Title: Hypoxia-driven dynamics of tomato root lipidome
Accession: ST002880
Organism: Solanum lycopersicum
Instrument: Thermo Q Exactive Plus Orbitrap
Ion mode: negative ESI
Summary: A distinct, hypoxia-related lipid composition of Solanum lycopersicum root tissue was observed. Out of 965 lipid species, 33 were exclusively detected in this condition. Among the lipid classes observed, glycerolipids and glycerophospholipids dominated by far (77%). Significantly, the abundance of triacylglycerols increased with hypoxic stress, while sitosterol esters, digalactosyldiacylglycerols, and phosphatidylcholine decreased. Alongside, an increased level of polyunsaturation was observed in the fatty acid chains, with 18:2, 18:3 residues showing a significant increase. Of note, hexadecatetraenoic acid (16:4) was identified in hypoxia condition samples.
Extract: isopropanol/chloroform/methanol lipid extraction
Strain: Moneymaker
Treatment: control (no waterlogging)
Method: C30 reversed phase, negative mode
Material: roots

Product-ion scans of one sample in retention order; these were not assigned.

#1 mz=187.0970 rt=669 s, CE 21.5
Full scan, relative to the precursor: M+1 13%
59.0122 (4), 80.0638 (2), 113.9251 (5), 115.9193 (3), 124.8325 (2), 125.0960 (46), 142.8968 (12), 143.0701 (3), 143.8978 (10), 158.8923 (17), 159.8925 (20), 166.9235 (2), 187.0970 (100)

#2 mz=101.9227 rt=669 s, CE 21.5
99.9244 (100), 101.9227 (68)

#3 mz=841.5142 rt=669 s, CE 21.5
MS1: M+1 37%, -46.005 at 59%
59.0142 (2), 163.0327 (3), 218.9992 (4), 292.0276 (2), 348.9462 (2), 564.0916 (2), 633.8284 (2), 781.5304 (2), 841.5145 (100)

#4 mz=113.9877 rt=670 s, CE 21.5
57.0331 (3), 59.0488 (5), 68.9943 (100), 69.9976 (95), 97.9298 (35), 113.9877 (20)

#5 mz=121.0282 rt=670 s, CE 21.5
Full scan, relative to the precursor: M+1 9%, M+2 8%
94.0286 (3), 100.9244 (3), 121.0282 (100)

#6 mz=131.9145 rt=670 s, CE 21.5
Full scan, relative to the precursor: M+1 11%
70.0206 (2), 70.0249 (3), 99.9245 (7), 100.9322 (5), 115.9194 (100), 116.9271 (1)

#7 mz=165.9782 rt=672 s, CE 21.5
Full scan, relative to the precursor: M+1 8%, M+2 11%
70.0455 (6), 80.0942 (1), 134.0060 (1), 165.9781 (100)

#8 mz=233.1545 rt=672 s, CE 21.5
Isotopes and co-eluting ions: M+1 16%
122.0418 (1), 188.9419 (2), 212.8427 (1), 219.1009 (1), 219.1216 (1), 233.1542 (100)

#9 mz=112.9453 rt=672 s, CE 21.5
68.9943 (100)

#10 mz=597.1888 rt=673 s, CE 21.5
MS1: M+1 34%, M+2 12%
55.9997 (8), 100.9321 (15), 112.9841 (17), 115.9193 (44), 158.9743 (100), 164.1901 (7), 221.0100 (7), 575.9417 (9)

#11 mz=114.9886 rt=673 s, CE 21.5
68.9943 (31), 71.0122 (2), 85.0517 (2), 97.9299 (9), 99.9244 (100)

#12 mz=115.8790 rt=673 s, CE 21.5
70.6832 (12), 99.9244 (100)

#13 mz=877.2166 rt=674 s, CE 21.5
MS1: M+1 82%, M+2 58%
65.9308 (6), 80.0258 (6), 91.0206 (97), 96.9588 (32), 160.9201 (6), 165.0399 (100), 209.2256 (6), 223.0281 (90), 239.0591 (78), 297.0471 (11), 355.7197 (8), 730.9120 (7)

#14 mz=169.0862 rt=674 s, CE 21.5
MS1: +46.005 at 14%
71.0486 (14), 97.0642 (6), 125.0594 (8), 125.0959 (100), 169.0862 (39)

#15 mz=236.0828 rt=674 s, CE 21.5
57.0536 (8), 91.9298 (22), 103.9185 (37), 107.9250 (14), 114.9850 (9), 176.0241 (65), 178.0399 (100), 224.8194 (10), 236.0825 (27)

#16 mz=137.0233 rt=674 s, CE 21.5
53.0321 (11), 67.9842 (12), 93.0333 (100), 126.0991 (11), 137.0230 (90)

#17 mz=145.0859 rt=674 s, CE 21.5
83.0489 (5), 99.0803 (3), 99.9243 (5), 100.9322 (46), 101.0594 (5), 101.9325 (5), 115.9194 (100), 116.9195 (9), 116.9274 (5), 145.0859 (4)

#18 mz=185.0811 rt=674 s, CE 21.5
96.9151 (10), 123.0802 (17), 140.8990 (77), 141.0909 (82), 156.8937 (100), 185.0820 (68)

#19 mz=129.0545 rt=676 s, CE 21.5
70.9902 (85), 84.9837 (100), 85.0279 (50), 99.9243 (45), 113.9648 (25), 129.0549 (45)

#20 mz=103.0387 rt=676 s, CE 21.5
57.0332 (100), 59.0486 (23), 100.9247 (14), 103.0384 (31)

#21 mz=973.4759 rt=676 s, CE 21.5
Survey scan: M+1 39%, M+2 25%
78.9070 (3), 90.9322 (11), 91.9299 (9), 105.9455 (4), 146.9224 (37), 147.9201 (23), 148.9381 (5), 149.9358 (100), 163.0325 (8), 192.9280 (24), 193.9262 (80), 195.2144 (3), 219.0158 (6), 307.7313 (3)

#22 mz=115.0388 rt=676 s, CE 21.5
52.9999 (2), 68.9943 (29), 71.0415 (3), 71.0466 (7), 71.0505 (5), 78.0378 (3), 97.9298 (11), 99.9244 (100)

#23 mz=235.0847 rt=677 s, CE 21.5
90.9321 (100), 128.9843 (43), 145.0157 (81), 146.9586 (96), 173.0102 (38)

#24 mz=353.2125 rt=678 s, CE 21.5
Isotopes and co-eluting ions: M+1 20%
50.9151 (3), 69.0986 (78), 353.2123 (100)

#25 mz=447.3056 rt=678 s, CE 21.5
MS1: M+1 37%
71.0440 (7), 71.0492 (8), 71.0525 (7), 93.0975 (4), 99.8851 (4), 165.0179 (4), 167.1212 (4), 179.0276 (36), 201.0752 (4), 447.3055 (100)

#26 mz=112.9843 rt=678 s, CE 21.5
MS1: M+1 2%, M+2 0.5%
59.0488 (1), 68.9943 (100), 112.9843 (10)

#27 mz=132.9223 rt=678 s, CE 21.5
71.0693 (2), 100.9323 (6), 115.9194 (100), 116.9196 (5), 132.9222 (18)

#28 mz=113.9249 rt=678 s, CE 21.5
53.9027 (2), 55.9793 (2), 68.9943 (66), 69.9976 (71), 70.0504 (4), 70.0545 (16), 97.9298 (10), 113.9249 (100)

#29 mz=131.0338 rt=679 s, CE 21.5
60.0226 (8), 65.9464 (9), 66.0942 (8), 85.0643 (20), 87.0437 (41), 98.9377 (13), 99.9245 (25), 113.9249 (100), 116.0941 (8), 131.0337 (39)

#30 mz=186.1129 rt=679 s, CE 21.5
125.0959 (44), 142.0945 (5), 142.8976 (9), 158.8922 (10), 186.1129 (100)

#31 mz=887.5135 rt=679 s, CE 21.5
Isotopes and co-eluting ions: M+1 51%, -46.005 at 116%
68.9942 (16), 71.0469 (4), 71.0508 (3), 88.9897 (1), 112.9843 (100), 134.0420 (1), 142.1517 (1), 608.7338 (1), 610.9488 (1), 759.2004 (1)

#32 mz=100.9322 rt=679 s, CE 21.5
52.0162 (1), 57.0331 (1), 83.0213 (1), 100.9322 (100)

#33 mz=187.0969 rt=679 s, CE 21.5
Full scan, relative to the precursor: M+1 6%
53.9449 (3), 125.0959 (51), 126.0990 (3), 131.9356 (3), 142.8974 (11), 143.8979 (9), 158.8923 (11), 159.8232 (3), 159.8928 (10), 169.0868 (3), 187.0970 (100)

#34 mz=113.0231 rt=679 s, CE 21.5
59.0489 (1), 68.9943 (100)

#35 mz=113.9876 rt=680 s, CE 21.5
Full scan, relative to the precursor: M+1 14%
68.9942 (100), 69.9976 (79), 77.9278 (2), 83.0003 (3), 97.9298 (12), 113.9878 (17)

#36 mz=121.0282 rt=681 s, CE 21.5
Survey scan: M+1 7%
70.4751 (19), 83.0092 (4), 94.0287 (4), 106.5316 (3), 121.0282 (100)

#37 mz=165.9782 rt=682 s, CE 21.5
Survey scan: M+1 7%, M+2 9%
69.0159 (1), 69.0187 (1), 69.0213 (1), 69.0239 (1), 69.0265 (1), 80.0217 (1), 134.0065 (1), 165.9781 (100)

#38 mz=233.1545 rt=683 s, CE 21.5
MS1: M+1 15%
70.0522 (2), 70.0565 (6), 78.9402 (1), 116.9454 (1), 162.0996 (1), 233.1542 (100)

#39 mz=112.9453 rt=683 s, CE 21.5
59.0488 (1), 68.9943 (100)

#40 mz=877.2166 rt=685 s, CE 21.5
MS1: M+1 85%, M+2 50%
91.0206 (100), 96.9586 (22), 103.9666 (4), 165.0399 (84), 223.0282 (84), 226.0619 (5), 229.1167 (5), 239.0595 (89), 258.0952 (5), 297.0472 (14), 303.1759 (5), 313.0794 (13)

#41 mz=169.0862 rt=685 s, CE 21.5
71.0486 (11), 125.0593 (15), 125.0959 (100), 169.0866 (45)

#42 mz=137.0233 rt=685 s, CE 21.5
54.0072 (12), 93.0330 (99), 137.0234 (100)

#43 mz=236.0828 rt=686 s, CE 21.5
59.0582 (9), 87.9238 (10), 91.9300 (29), 97.9851 (11), 103.9189 (19), 168.8278 (9), 174.0082 (23), 176.0245 (64), 178.0401 (100), 219.0325 (18), 219.0503 (10), 236.0852 (12)

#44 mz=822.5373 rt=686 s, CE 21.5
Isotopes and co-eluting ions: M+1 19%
65.0112 (6), 103.9523 (6), 163.0325 (36), 182.9220 (6), 277.2175 (88), 278.2208 (100), 279.2236 (60), 280.2250 (11), 347.2579 (6), 814.3712 (7)

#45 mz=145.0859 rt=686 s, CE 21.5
83.0487 (5), 99.0800 (2), 99.9244 (5), 100.9322 (33), 101.0592 (5), 101.9323 (4), 115.9194 (100), 116.9195 (10), 116.9273 (5), 145.0854 (3)

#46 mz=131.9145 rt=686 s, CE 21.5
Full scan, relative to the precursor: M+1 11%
99.9243 (7), 100.9265 (1), 100.9320 (8), 115.9194 (100)

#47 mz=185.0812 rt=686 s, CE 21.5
109.9498 (9), 112.1005 (10), 123.0798 (11), 125.0958 (19), 128.1252 (10), 140.8988 (43), 141.0909 (100), 156.8934 (62), 185.0815 (53)

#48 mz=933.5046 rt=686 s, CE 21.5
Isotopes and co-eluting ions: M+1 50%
71.0469 (6), 71.0509 (5), 71.0542 (3), 100.9322 (18), 115.9194 (58), 158.9745 (100), 249.2301 (2), 475.5604 (2), 524.1806 (2), 608.0652 (2), 621.3474 (2), 627.2047 (5), 729.3865 (3)

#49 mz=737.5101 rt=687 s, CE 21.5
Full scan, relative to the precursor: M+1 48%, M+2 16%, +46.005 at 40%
70.9925 (2), 163.0326 (100), 737.5063 (2)

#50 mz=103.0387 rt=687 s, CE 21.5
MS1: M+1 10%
57.0331 (100), 59.0487 (22), 99.9240 (11), 100.9243 (29), 103.0387 (21)

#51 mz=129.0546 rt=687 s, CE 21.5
85.0280 (100), 99.9245 (86), 101.0232 (43), 123.1440 (26), 129.0543 (51)

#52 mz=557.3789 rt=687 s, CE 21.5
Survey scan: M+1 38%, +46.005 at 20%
58.0130 (3), 61.9322 (6), 71.0477 (11), 71.0516 (7), 110.9216 (3), 139.9256 (3), 152.0483 (3), 163.0325 (21), 443.9622 (3), 529.3836 (11), 557.3795 (100)

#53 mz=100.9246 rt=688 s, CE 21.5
99.9244 (34), 100.8983 (1), 100.9246 (31), 100.9322 (100), 100.9665 (1)

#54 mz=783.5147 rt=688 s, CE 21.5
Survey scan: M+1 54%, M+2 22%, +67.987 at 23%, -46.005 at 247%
163.0326 (100), 686.3044 (4), 737.5101 (10)

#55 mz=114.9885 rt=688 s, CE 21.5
68.9942 (20), 71.0488 (3), 72.0756 (1), 97.9299 (12), 99.9244 (100), 103.8944 (1), 110.9438 (1)

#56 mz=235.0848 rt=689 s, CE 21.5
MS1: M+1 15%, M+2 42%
69.9200 (100), 90.9318 (23), 102.9320 (14), 115.0427 (10), 128.9843 (25), 145.0156 (37), 146.9589 (29), 173.0110 (11), 178.0398 (22)

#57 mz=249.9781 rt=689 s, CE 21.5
61.9009 (25), 71.0443 (100), 71.0490 (54), 71.0522 (49), 103.0906 (27), 107.0602 (26), 107.8485 (32), 209.0016 (28)

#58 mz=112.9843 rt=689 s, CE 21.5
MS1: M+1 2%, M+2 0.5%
59.0488 (1), 68.9943 (100), 112.9843 (10)

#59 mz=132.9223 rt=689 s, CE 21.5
100.9322 (8), 115.9194 (100), 116.9195 (5), 132.9223 (18)

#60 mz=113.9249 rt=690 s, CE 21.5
57.0331 (1), 59.0486 (1), 68.9942 (43), 69.9976 (40), 97.9298 (12), 113.9249 (100)

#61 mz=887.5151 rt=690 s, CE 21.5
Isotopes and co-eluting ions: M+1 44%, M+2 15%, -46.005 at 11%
68.9943 (14), 90.8794 (1), 112.9843 (100), 114.8371 (1), 163.0325 (2), 183.9147 (2), 240.2368 (1), 315.8951 (1), 449.2618 (2), 532.3550 (2), 604.2554 (2), 842.7335 (2)

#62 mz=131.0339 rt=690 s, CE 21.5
85.0642 (9), 87.0438 (20), 98.9379 (7), 99.9244 (30), 113.9249 (100), 131.0336 (15)

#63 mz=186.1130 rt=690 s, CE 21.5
73.9842 (4), 125.0960 (60), 142.8972 (15), 158.8918 (25), 186.1126 (100)

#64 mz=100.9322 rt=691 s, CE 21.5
99.9244 (28), 100.9007 (1), 100.9246 (25), 100.9322 (100), 100.9668 (1)

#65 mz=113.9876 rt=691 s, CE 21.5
57.0330 (3), 59.0487 (2), 68.9943 (100), 69.9976 (92), 97.9299 (29), 113.9877 (17)

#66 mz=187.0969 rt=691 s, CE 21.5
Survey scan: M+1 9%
58.0117 (2), 68.8818 (3), 97.9289 (2), 99.9242 (5), 125.0959 (45), 126.0993 (4), 141.1274 (3), 142.8969 (12), 143.1069 (2), 143.8980 (14), 158.8919 (17), 159.8929 (24), 187.0970 (100)

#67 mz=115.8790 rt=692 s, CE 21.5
70.0930 (10), 70.0973 (6), 99.9244 (100), 115.8797 (6)

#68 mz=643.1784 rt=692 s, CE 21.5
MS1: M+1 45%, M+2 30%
70.9007 (21), 70.9037 (4), 91.1220 (3), 100.9321 (19), 115.9194 (45), 158.9745 (100), 189.9166 (3), 204.9716 (4), 292.8932 (4), 300.0154 (4), 454.1798 (4), 472.1151 (4)

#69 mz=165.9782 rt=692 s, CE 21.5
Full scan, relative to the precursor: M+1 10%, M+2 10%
66.9546 (1), 134.0056 (1), 143.9911 (1), 149.1479 (1), 165.9781 (100)

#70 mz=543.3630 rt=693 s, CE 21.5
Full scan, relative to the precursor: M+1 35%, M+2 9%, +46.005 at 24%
147.0552 (6), 162.0248 (7), 163.0326 (57), 227.8251 (2), 245.0755 (28), 384.1911 (2), 415.4790 (2), 515.3696 (13), 525.3542 (11), 543.3627 (100)

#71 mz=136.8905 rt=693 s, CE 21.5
77.9370 (2), 93.0330 (16), 93.0441 (2), 122.9340 (2), 135.1289 (2), 136.8905 (100)

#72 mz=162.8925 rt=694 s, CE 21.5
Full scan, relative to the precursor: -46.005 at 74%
60.9922 (2), 73.0622 (2), 99.9243 (3), 101.9229 (4), 118.9235 (8), 118.9914 (13), 119.0491 (7), 119.9220 (3), 162.8927 (100)

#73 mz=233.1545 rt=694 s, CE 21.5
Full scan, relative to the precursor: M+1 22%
219.0462 (2), 219.8249 (1), 233.1542 (100)

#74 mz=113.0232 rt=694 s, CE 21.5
59.0489 (1), 68.9943 (100)

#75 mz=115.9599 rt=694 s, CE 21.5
99.9243 (100), 100.9245 (5), 115.9606 (7)

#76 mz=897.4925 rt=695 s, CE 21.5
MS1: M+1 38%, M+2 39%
100.9323 (19), 115.9194 (54), 116.9270 (2), 158.9745 (100), 311.9092 (2)

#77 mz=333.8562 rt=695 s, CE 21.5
52.0555 (4), 70.9011 (25), 70.9047 (5), 102.0605 (5), 198.0711 (5), 242.8177 (5), 243.8015 (8), 243.8243 (100)

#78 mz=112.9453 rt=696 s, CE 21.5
59.0488 (1), 68.9943 (100)

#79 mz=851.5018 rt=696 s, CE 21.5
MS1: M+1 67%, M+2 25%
68.9943 (17), 112.9843 (100), 219.0633 (1)

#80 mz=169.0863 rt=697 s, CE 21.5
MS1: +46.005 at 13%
63.0107 (5), 71.0489 (6), 77.1032 (5), 97.0646 (10), 125.0597 (10), 125.0959 (100), 169.0861 (45)

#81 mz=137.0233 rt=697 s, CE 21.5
93.0332 (79), 108.0206 (17), 137.0235 (100)

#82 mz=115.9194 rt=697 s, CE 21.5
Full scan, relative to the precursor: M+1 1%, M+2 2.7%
99.9244 (12), 115.9194 (100)

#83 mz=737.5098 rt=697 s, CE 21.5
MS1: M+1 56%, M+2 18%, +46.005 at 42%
163.0326 (100), 277.2174 (9), 278.2207 (7), 279.2331 (19), 280.2365 (14), 475.2665 (1)

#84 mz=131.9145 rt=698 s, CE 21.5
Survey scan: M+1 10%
99.9244 (6), 100.9322 (6), 115.9194 (100)

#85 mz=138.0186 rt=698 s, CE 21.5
94.0282 (3), 108.0203 (13), 138.0185 (100)

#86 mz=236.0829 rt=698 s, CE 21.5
61.0013 (8), 91.9299 (17), 103.9186 (29), 104.9269 (10), 107.9247 (12), 145.9299 (14), 174.0083 (35), 176.0244 (89), 178.0401 (100), 194.1976 (9), 236.0849 (18)

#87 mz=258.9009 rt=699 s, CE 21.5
99.9243 (5), 200.8583 (100)

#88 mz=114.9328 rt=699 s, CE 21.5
68.9943 (15), 69.9828 (1), 71.0429 (5), 71.0488 (2), 83.9290 (1), 97.9299 (8), 99.9244 (84), 114.9328 (100)

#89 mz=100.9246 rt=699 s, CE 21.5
99.9244 (28), 100.9013 (1), 100.9246 (26), 100.9322 (100), 100.9667 (1)

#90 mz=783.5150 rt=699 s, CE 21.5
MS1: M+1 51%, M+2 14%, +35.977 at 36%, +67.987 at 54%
60.9121 (2), 72.1068 (2), 163.0326 (100), 319.1492 (3), 622.2297 (3), 696.4697 (5), 723.6179 (3), 737.5099 (11)

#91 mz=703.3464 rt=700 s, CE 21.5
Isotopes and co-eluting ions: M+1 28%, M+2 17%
61.8972 (3), 100.9319 (20), 115.9194 (40), 121.0670 (3), 158.9745 (100), 172.9345 (3), 193.9298 (3), 578.8446 (4)
